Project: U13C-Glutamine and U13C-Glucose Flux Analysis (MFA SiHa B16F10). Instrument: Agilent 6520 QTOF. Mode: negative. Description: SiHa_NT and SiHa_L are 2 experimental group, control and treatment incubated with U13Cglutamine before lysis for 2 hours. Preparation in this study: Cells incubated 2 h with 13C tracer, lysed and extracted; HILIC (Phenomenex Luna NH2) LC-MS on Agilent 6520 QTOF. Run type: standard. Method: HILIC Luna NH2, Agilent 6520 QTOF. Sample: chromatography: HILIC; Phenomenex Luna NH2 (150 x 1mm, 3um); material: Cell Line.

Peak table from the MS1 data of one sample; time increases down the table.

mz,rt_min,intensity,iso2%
330.911,21.00,1.3e3,-
254.030,21.00,1.0e3,-
491.297,21.00,1.0e3,-
240.879,21.01,1.1e3,-
202.061,21.05,1.4e3,-
519.333,21.08,1.0e3,-
271.100,21.11,2.2e3,-
449.291,21.11,1.1e3,-
316.932,21.11,9.8e2,-
450.938,21.13,1.3e3,-
291.104,21.15,1.6e3,-
475.305,21.18,1.5e3,-
404.235,21.18,1.2e3,-
553.814,21.18,1.1e3,-
277.123,21.20,1.3e3,-
372.957,21.21,1.1e3,-
500.845,21.21,1.0e3,-
334.147,21.23,1.7e3,-
578.816,21.23,1.6e3,-
211.081,21.23,1.4e3,-
447.278,21.23,1.2e3,-
353.135,21.23,1.2e3,-
133.010,21.23,1.2e3,-
332.991,21.23,9.9e2,-
329.034,21.25,1.4e3,-
440.876,21.25,1.4e3,-
449.285,21.25,1.1e3,-
192.075,21.26,2.1e3,-
348.919,21.26,1.3e3,-
313.990,21.26,1.0e3,-
377.190,21.28,1.4e3,-
261.132,21.28,1.3e3,-
413.875,21.30,2.4e3,-
489.292,21.30,1.0e3,-
313.903,21.31,9.9e2,-
391.970,21.33,9.7e2,-
233.052,21.35,1.5e3,-
339.900,21.35,1.0e3,-
235.115,21.35,1.0e3,-
404.231,21.35,9.7e2,-
275.884,21.36,1.4e3,-
240.875,21.38,1.3e3,-
630.777,21.38,1.0e3,-
613.785,21.38,9.7e2,-
252.929,21.40,1.1e3,-
314.889,21.40,1.0e3,-
628.750,21.43,1.8e3,-
316.933,21.43,1.2e3,-
175.962,21.43,1.2e3,-
235.928,21.43,1.1e3,-
193.059,21.45,2.5e3,-
138.939,21.45,1.6e3,-
263.108,21.45,1.6e3,-
459.308,21.45,1.0e3,-
177.041,21.46,2.0e3,-
255.238,21.46,1.2e3,-
318.893,21.48,2.2e3,-
261.135,21.48,1.4e3,-
508.812,21.50,1.2e3,-
202.062,21.50,1.1e3,-
438.967,21.50,1.1e3,-
468.852,21.51,1.0e3,-
330.909,21.53,1.3e3,-
320.165,21.53,1.1e3,-
254.915,21.53,9.8e2,-
289.068,21.55,1.0e3,-
374.869,21.56,1.1e3,-
551.788,21.58,1.7e3,-
340.986,21.58,1.4e3,-
434.976,21.60,1.7e3,-
334.147,21.60,1.6e3,-
291.108,21.60,1.4e3,-
259.926,21.60,1.3e3,-
313.993,21.60,1.3e3,-
314.890,21.60,1.0e3,-
202.060,21.61,1.2e3,-
332.991,21.63,1.0e3,-
208.938,21.65,1.1e3,-
415.875,21.66,2.3e3,-
275.886,21.66,2.1e3,-
440.875,21.66,1.9e3,-
273.011,21.66,1.0e3,-
489.296,21.68,1.0e3,-
217.104,21.68,9.8e2,-
276.885,21.70,1.8e3,-
168.969,21.70,1.2e3,-
404.984,21.70,1.0e3,-
373.871,21.71,1.2e3,-
449.289,21.71,1.1e3,-
377.192,21.73,1.2e3,-
638.786,21.73,1.1e3,-
313.905,21.73,1.1e3,-
439.878,21.75,1.1e3,-
138.940,21.76,1.8e3,-
330.909,21.76,1.4e3,-
256.964,21.80,1.6e3,-
296.889,21.81,9.6e2,-
194.937,21.83,2.2e3,-
339.902,21.83,1.4e3,-
259.928,21.85,1.5e3,-
551.795,21.86,1.7e3,-
208.939,21.86,1.6e3,-
291.105,21.86,1.3e3,-
240.877,21.88,9.8e2,-
348.923,21.90,1.3e3,-
313.990,21.90,1.3e3,-
473.292,21.90,1.2e3,-
276.884,21.93,1.2e3,-
313.903,21.93,1.1e3,-
209.073,21.96,1.3e3,-
193.062,21.98,2.1e3,-
596.786,21.98,1.5e3,-
276.888,21.98,1.5e3,-
577.823,22.00,1.4e3,-
260.925,22.00,1.4e3,-
458.834,22.01,2.2e3,-
176.944,22.01,9.9e2,-
473.294,22.03,1.4e3,-
438.968,22.03,1.1e3,-
489.292,22.03,1.0e3,-
478.846,22.03,1.0e3,-
314.894,22.05,9.9e2,-
194.934,22.06,1.8e3,-
527.974,22.06,1.5e3,-
168.967,22.06,1.3e3,-
197.001,22.08,2.2e3,-
565.958,22.08,1.3e3,-
547.946,22.10,1.8e3,-
1001.927,22.10,1.3e3,-
638.783,22.10,1.3e3,-
208.074,22.11,2.2e3,-
500.845,22.11,1.6e3,-
348.919,22.11,1.5e3,-
138.938,22.11,1.5e3,-
461.293,22.11,1.2e3,-
270.946,22.13,1.8e3,-
233.053,22.15,1.3e3,-
191.024,22.16,2.2e3,-
196.907,22.16,2.0e3,-
580.817,22.16,1.1e3,-
295.891,22.18,1.6e3,-
475.305,22.18,1.3e3,-
551.802,22.20,1.4e3,-
372.954,22.20,1.1e3,-
442.873,22.20,9.7e2,-
259.924,22.21,1.4e3,-
330.909,22.23,1.7e3,-
478.840,22.23,1.1e3,-
235.116,22.23,1.0e3,-
448.990,22.23,9.9e2,-
356.999,22.25,2.2e3,-
508.817,22.25,1.3e3,-
194.941,22.26,1.8e3,-
202.057,22.26,1.2e3,-
373.868,22.28,1.2e3,-
380.912,22.28,1.1e3,-
263.107,22.30,1.6e3,-
270.949,22.31,1.5e3,-
275.115,22.33,2.1e3,-
197.003,22.33,2.1e3,-
517.859,22.33,1.5e3,-
252.930,22.33,1.5e3,-
314.888,22.33,1.3e3,-
286.920,22.33,1.1e3,-
416.878,22.35,2.3e3,-
186.980,22.36,2.2e3,-
408.887,22.38,1.4e3,-
439.882,22.40,1.3e3,-
168.969,22.40,1.1e3,-
734.772,22.40,9.9e2,-
211.079,22.40,9.8e2,-
880.023,22.41,1.1e3,-
254.912,22.41,1.0e3,-
399.865,22.43,1.6e3,-
271.098,22.43,1.6e3,-
654.746,22.43,1.0e3,-
317.903,22.43,9.7e2,-
291.107,22.45,1.6e3,-
318.154,22.45,1.6e3,-
313.993,22.46,1.3e3,-
372.956,22.46,1.1e3,-
176.942,22.46,9.7e2,-
554.821,22.48,1.8e3,-
256.965,22.48,1.7e3,-
475.301,22.48,1.2e3,-
209.071,22.48,1.1e3,-
316.930,22.50,9.8e2,-
314.893,22.51,1.2e3,-
175.962,22.53,1.2e3,-
209.074,22.53,1.0e3,-
596.793,22.55,1.8e3,-
377.192,22.55,1.2e3,-
332.898,22.55,9.6e2,-
270.945,22.56,1.6e3,-
330.911,22.58,1.4e3,-
273.015,22.58,1.1e3,-
296.888,22.58,1.1e3,-
348.922,22.60,1.4e3,-
316.935,22.60,1.0e3,-
193.059,22.61,2.5e3,-
202.060,22.61,1.2e3,-
734.766,22.61,1.0e3,-
441.877,22.61,9.6e2,-
191.024,22.63,1.6e3,-
276.883,22.65,1.8e3,-
260.924,22.66,1.3e3,-
313.991,22.66,1.2e3,-
356.997,22.68,2.1e3,-
438.970,22.68,1.3e3,-
254.912,22.68,1.1e3,-
353.135,22.70,9.6e2,-
295.894,22.71,1.8e3,-
263.109,22.71,1.5e3,-
116.968,22.71,1.1e3,-
422.994,22.71,9.8e2,-
551.803,22.75,1.6e3,-
468.853,22.76,1.2e3,-
374.861,22.78,1.1e3,-
257.932,22.80,2.4e3,-
208.073,22.80,2.2e3,-
330.910,22.80,1.5e3,-
233.049,22.81,1.5e3,-
517.853,22.83,1.9e3,-
208.938,22.85,1.1e3,-
880.017,22.85,1.1e3,-
282.068,22.85,9.8e2,-
580.817,22.86,1.5e3,-
442.874,22.86,1.1e3,-
318.156,22.88,1.4e3,-
390.872,22.88,1.0e3,-
286.917,22.90,1.1e3,-
316.928,22.90,1.0e3,-
275.886,22.91,2.1e3,-
500.844,22.91,2.1e3,-
252.930,22.91,1.3e3,-
380.909,22.91,1.2e3,-
220.069,22.95,1.1e3,-
400.866,22.96,1.1e3,-
579.819,22.98,2.2e3,-
581.953,22.98,1.3e3,-
657.792,22.98,1.3e3,-
499.847,22.98,9.6e2,-
194.942,23.00,2.1e3,-
270.945,23.00,1.6e3,-
256.964,23.00,1.4e3,-
516.805,23.00,1.3e3,-
317.895,23.00,1.0e3,-
177.043,23.01,2.4e3,-
271.101,23.01,1.5e3,-
404.982,23.01,9.6e2,-
259.926,23.03,1.8e3,-
508.814,23.03,1.4e3,-
273.015,23.03,1.2e3,-
168.971,23.03,1.1e3,-
261.132,23.03,1.0e3,-
734.770,23.05,1.4e3,-
314.889,23.05,1.2e3,-
353.139,23.05,9.7e2,-
138.940,23.06,1.8e3,-
439.882,23.06,1.4e3,-
494.936,23.06,1.2e3,-
399.868,23.08,2.4e3,-
577.823,23.08,2.0e3,-
291.107,23.08,1.6e3,-
355.862,23.10,9.7e2,-
175.959,23.11,1.1e3,-
475.301,23.11,1.0e3,-
168.967,23.11,1.0e3,-
350.920,23.11,1.0e3,-
194.943,23.13,2.2e3,-
330.906,23.13,1.9e3,-
551.803,23.13,1.8e3,-
373.869,23.13,1.3e3,-
377.190,23.13,1.1e3,-
374.855,23.13,1.1e3,-
358.007,23.13,1.0e3,-
330.910,23.15,1.7e3,-
520.851,23.15,1.4e3,-
175.168,23.15,1.1e3,-
304.171,23.15,9.9e2,-
191.024,23.16,1.9e3,-
630.790,23.16,1.8e3,-
318.152,23.16,1.5e3,-
705.994,23.16,1.4e3,-
314.887,23.16,1.4e3,-
334.146,23.16,1.4e3,-
356.999,23.18,2.5e3,-
256.965,23.18,1.6e3,-
263.106,23.18,1.4e3,-
629.767,23.18,1.1e3,-
313.904,23.18,1.0e3,-
196.999,23.20,2.4e3,-
639.784,23.20,1.1e3,-
538.811,23.20,1.1e3,-
438.959,23.20,1.0e3,-
494.941,23.20,1.0e3,-
334.149,23.21,1.6e3,-
614.788,23.21,1.5e3,-
256.877,23.21,9.9e2,-
434.975,23.23,2.0e3,-
655.787,23.26,1.2e3,-
257.930,23.28,2.0e3,-
314.983,23.28,1.0e3,-
137.941,23.31,2.2e3,-
259.928,23.31,1.5e3,-
277.124,23.31,1.3e3,-
273.010,23.33,1.0e3,-
146.033,23.35,1.4e3,-
348.918,23.35,1.3e3,-
313.902,23.35,1.0e3,-
520.848,23.35,1.0e3,-
654.749,23.36,1.1e3,-
314.987,23.36,1.0e3,-
437.973,23.38,1.3e3,-
330.907,23.40,1.7e3,-
390.872,23.40,1.2e3,-
209.072,23.40,1.1e3,-
358.005,23.40,1.0e3,-
475.303,23.40,9.9e2,-
439.882,23.41,1.6e3,-
317.901,23.43,1.0e3,-
372.958,23.45,1.4e3,-
374.863,23.45,1.3e3,-
138.939,23.46,1.7e3,-
194.909,23.46,1.4e3,-
332.991,23.46,1.3e3,-
220.067,23.46,1.0e3,-
537.810,23.48,1.7e3,-
291.106,23.48,1.4e3,-
314.891,23.48,1.2e3,-
313.903,23.48,1.1e3,-
340.985,23.48,1.0e3,-
193.061,23.51,2.3e3,-
196.912,23.51,2.1e3,-
318.157,23.51,1.4e3,-
499.849,23.51,1.2e3,-
397.050,23.51,9.7e2,-
519.853,23.53,1.7e3,-
520.856,23.55,1.2e3,-
500.844,23.58,2.2e3,-
517.857,23.58,1.6e3,-
437.980,23.58,1.3e3,-
319.895,23.58,1.2e3,-
265.011,23.60,2.2e3,-
186.981,23.60,2.2e3,-
208.942,23.60,1.1e3,-
332.899,23.60,1.1e3,-
786.757,23.60,1.1e3,-
515.949,23.60,1.0e3,-
270.944,23.61,1.6e3,-
478.844,23.61,1.2e3,-
296.889,23.61,1.1e3,-
168.973,23.61,1.0e3,-
657.797,23.63,1.1e3,-
235.925,23.63,1.1e3,-
295.897,23.65,1.9e3,-
138.941,23.65,1.6e3,-
404.985,23.66,1.6e3,-
252.929,23.68,1.6e3,-
271.097,23.68,1.3e3,-
276.883,23.70,1.7e3,-
168.969,23.70,1.0e3,-
257.931,23.73,1.9e3,-
259.925,23.73,1.8e3,-
339.902,23.73,1.6e3,-
630.792,23.75,1.7e3,-
516.805,23.75,1.4e3,-
313.906,23.75,1.2e3,-
654.747,23.75,1.1e3,-
656.793,23.76,2.1e3,-
355.863,23.76,1.0e3,-
517.854,23.78,1.7e3,-
441.877,23.78,1.2e3,-
116.965,23.78,1.1e3,-
314.986,23.78,1.1e3,-
316.934,23.78,1.1e3,-
340.983,23.78,1.1e3,-
277.122,23.80,1.1e3,-
390.869,23.80,1.1e3,-
353.130,23.81,9.6e2,-
314.884,23.83,1.4e3,-
348.921,23.83,1.3e3,-
638.786,23.85,1.9e3,-
391.973,23.85,1.0e3,-
202.058,23.85,1.0e3,-
350.918,23.85,9.9e2,-
254.026,23.88,9.7e2,-
174.062,23.90,2.4e3,-
657.791,23.90,1.0e3,-
517.858,23.91,1.7e3,-
177.043,23.93,2.5e3,-
357.000,23.93,2.1e3,-
138.938,23.93,1.8e3,-
276.886,23.95,1.8e3,-
146.030,23.95,1.2e3,-
339.903,23.96,1.8e3,-
358.005,23.98,1.0e3,-
178.986,23.98,9.9e2,-
631.794,23.98,9.7e2,-
551.799,24.00,1.7e3,-
